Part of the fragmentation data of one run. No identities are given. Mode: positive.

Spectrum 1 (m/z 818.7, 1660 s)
(818.4,100); (772.0,43); (552.7,32); (775.5,26); (719.5,19); (505.6,16); (361.2,14); (406.6,13); (689.0,12); (663.7,12); (723.2,12); (800.4,11); (428.4,9); (633.2,6)

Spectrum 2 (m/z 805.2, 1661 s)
(414.0,100); (413.0,65); (759.2,11); (764.0,10); (591.0,7); (805.3,6); (566.4,6); (444.8,6); (506.7,6); (507.5,6); (731.0,5); (311.4,5); (656.0,5); (726.8,5)

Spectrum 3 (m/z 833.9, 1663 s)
(355.9,100); (354.9,96); (298.7,78); (284.7,44); (358.6,24); (503.7,21); (266.9,18); (502.8,18); (299.7,18); (356.8,17); (285.7,17); (267.8,17); (428.8,16); (297.9,14)

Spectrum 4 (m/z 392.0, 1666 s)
(149.0,100); (278.7,74); (166.7,48); (260.4,17); (180.7,8); (149.8,5); (162.9,5); (112.5,3)

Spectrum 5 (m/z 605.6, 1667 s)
(595.0,100); (549.2,84); (493.2,83); (425.7,29); (369.7,24); (595.9,17); (424.9,16); (418.2,12); (483.0,10); (409.9,10); (464.7,9); (447.0,9); (513.0,8); (437.0,7)

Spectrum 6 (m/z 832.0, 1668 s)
(354.8,100); (298.6,37); (267.0,26); (280.7,19); (502.8,18); (282.7,14); (428.7,14); (312.7,13); (284.7,10); (344.8,10); (414.6,9); (268.9,8); (358.6,6); (356.3,6)

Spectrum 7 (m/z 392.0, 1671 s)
(149.0,100); (278.7,69); (166.7,60); (260.3,17); (163.0,4); (180.7,3); (112.8,3); (149.9,2); (167.8,2)

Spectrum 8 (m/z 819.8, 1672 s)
(623.6,100); (708.3,62); (738.3,57); (588.1,48); (479.1,39); (392.0,38); (774.5,29); (675.8,24); (661.4,24); (489.1,22); (381.0,17); (534.2,13); (689.7,13); (800.6,13)

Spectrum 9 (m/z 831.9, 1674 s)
(354.9,100); (298.5,71); (386.3,40); (502.7,38); (428.9,38); (312.4,23); (266.8,22); (284.7,21); (372.5,20); (268.8,18); (415.0,16); (281.0,14); (488.9,8); (358.8,8)

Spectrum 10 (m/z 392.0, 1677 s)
(149.0,100); (278.7,70); (166.7,38); (260.4,19); (180.6,4); (162.8,3); (150.1,2); (259.3,2); (112.7,2)

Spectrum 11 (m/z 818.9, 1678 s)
(315.8,100); (738.5,52); (775.4,52); (772.4,48); (715.5,41); (382.5,29); (536.8,25); (370.5,24); (632.3,22); (560.7,19); (525.4,16); (412.2,14); (771.4,14); (372.4,11)

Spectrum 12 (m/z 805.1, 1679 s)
(414.0,100); (413.1,96); (759.2,30); (787.2,21); (685.3,11); (503.3,10); (510.1,9); (776.6,7); (786.5,6); (352.3,5); (474.9,5); (591.2,4); (490.8,4); (372.5,4)

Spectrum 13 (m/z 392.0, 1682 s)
(149.0,100); (166.7,62); (278.7,60); (260.4,16); (112.6,4); (180.7,4); (279.7,3); (162.8,3); (150.1,3); (167.7,3)

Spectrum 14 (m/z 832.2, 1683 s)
(354.8,100); (298.5,46); (284.6,33); (502.8,22); (428.8,22); (386.5,19); (280.9,14); (268.9,13); (358.6,12); (312.9,8); (372.6,6); (414.8,5); (282.8,4); (325.1,4)

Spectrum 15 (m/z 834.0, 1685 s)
(354.9,100); (298.8,45); (355.9,44); (284.8,24); (357.0,23); (358.7,22); (386.5,21); (428.9,20); (299.6,18); (269.0,16); (503.8,15); (429.8,14); (280.9,14); (415.9,14)

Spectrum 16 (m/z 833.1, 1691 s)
(354.9,100); (298.7,39); (284.6,33); (358.4,22); (428.7,19); (282.7,19); (268.9,18); (502.7,18); (386.2,15); (355.9,15); (372.4,14); (414.8,13); (266.9,12); (312.3,8)

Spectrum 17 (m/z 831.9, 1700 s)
(354.7,100); (298.6,85); (268.8,58); (284.6,57); (282.7,47); (312.4,44); (414.9,42); (386.1,37); (502.8,37); (488.9,19); (280.9,18); (358.7,17); (402.5,12); (372.7,10)

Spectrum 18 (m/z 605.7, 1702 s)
(493.3,100); (548.9,73); (595.0,70); (362.5,57); (194.3,54); (596.3,36); (425.8,25); (549.6,20); (357.9,18); (605.4,14); (370.1,11); (222.4,6); (463.4,4)

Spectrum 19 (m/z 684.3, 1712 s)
(428.8,100); (358.5,94); (284.4,13); (340.9,12); (372.4,12); (460.1,9); (247.3,8); (207.1,7); (312.8,6); (684.5,6); (366.9,5); (355.0,5); (418.5,4); (342.8,4)

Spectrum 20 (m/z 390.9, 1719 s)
(148.9,100); (278.7,65); (166.8,55); (260.5,13); (149.7,3); (112.6,3)

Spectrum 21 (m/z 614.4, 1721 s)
(569.1,100); (457.2,38); (463.7,26); (371.7,25); (545.7,18); (220.7,11); (570.2,10); (458.2,7); (501.8,5); (344.6,5); (574.7,3)

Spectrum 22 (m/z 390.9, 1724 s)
(149.0,100); (278.7,60); (166.8,44); (260.4,16); (112.5,4); (166.1,3); (277.8,2)

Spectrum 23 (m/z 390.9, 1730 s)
(149.0,100); (278.7,57); (166.7,45); (260.4,13); (112.6,3)

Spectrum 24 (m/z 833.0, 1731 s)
(354.9,100); (298.6,47); (268.8,30); (284.7,30); (299.4,27); (355.9,25); (282.8,14); (267.3,14); (488.9,12); (285.7,11); (401.0,10); (358.9,9); (344.4,8); (314.6,5)

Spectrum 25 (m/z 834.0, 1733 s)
(354.9,100); (355.9,87); (429.7,50); (344.4,50); (281.0,49); (285.6,47); (356.8,44); (298.5,41); (267.0,40); (359.4,36); (284.6,33); (358.4,27); (299.5,24); (300.2,23)

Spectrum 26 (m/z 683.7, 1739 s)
(358.6,100); (428.8,47); (354.6,24); (356.3,12); (444.7,12); (530.3,9); (357.7,3)

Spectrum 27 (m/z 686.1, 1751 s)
(430.1,100); (270.8,92); (430.9,89); (358.5,63); (359.3,55); (428.7,46); (355.9,42); (357.7,41); (356.7,37); (686.1,31); (374.2,29); (444.7,26); (300.5,23); (333.1,23)

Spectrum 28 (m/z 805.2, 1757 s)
(414.0,100); (413.0,94); (759.0,41); (773.6,14); (415.4,6); (573.2,5); (559.1,4); (352.8,4); (475.2,3); (561.6,3)

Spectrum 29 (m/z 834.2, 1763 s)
(354.8,100); (355.7,62); (356.8,38); (284.5,29); (298.6,23); (578.2,23); (503.9,23); (251.0,17); (285.7,17); (502.6,16); (429.9,15); (283.2,14); (787.2,13); (299.3,12)

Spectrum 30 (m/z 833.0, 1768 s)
(354.8,100); (298.5,49); (284.9,33); (428.9,32); (266.9,24); (502.7,18); (358.5,15); (372.6,12); (576.8,11); (344.8,10); (414.9,8); (280.9,8); (816.4,8); (268.5,8)

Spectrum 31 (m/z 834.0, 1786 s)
(354.9,100); (355.8,50); (298.5,36); (266.9,22); (299.7,21); (280.8,19); (285.6,17); (356.8,15); (429.8,14); (415.9,13); (284.6,13); (300.5,12); (268.8,8); (286.8,8)

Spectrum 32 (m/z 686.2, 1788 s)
(430.6,100); (428.9,40); (354.8,37); (358.3,22); (359.5,20); (469.1,19); (360.6,12); (326.2,10); (513.4,9); (267.0,8); (286.6,7); (284.7,5); (341.2,5); (356.6,5)

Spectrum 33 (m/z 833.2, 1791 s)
(354.9,100); (298.5,39); (355.9,30); (280.9,24); (284.6,23); (503.0,21); (285.5,13); (428.6,13); (344.6,9); (294.8,8); (268.8,8); (358.7,8); (299.7,7); (326.9,6)

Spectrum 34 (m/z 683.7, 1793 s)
(670.8,100); (358.2,96); (428.8,67); (266.7,42); (358.9,35); (644.9,7); (340.4,4)

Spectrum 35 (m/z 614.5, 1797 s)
(569.0,100); (576.0,54); (456.9,27); (283.1,23); (518.2,22); (445.4,21); (570.3,20); (357.7,19); (344.6,16); (406.3,15); (464.0,15); (498.9,10); (248.7,9); (369.6,8)

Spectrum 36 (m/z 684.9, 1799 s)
(429.0,100); (358.5,91); (429.8,21); (354.7,10); (608.1,8); (359.5,7); (401.5,5); (238.5,5); (418.5,5); (268.9,4); (356.3,3); (403.9,3); (342.3,3); (673.9,2)

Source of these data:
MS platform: LCQ Advantage
Run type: medium control
Treatment: untreated
Title: Biofilm inhibitor taurolithocholic acid alters colony morphology, specialized metabolism, and virulence of Pseudomonas aeruginosa
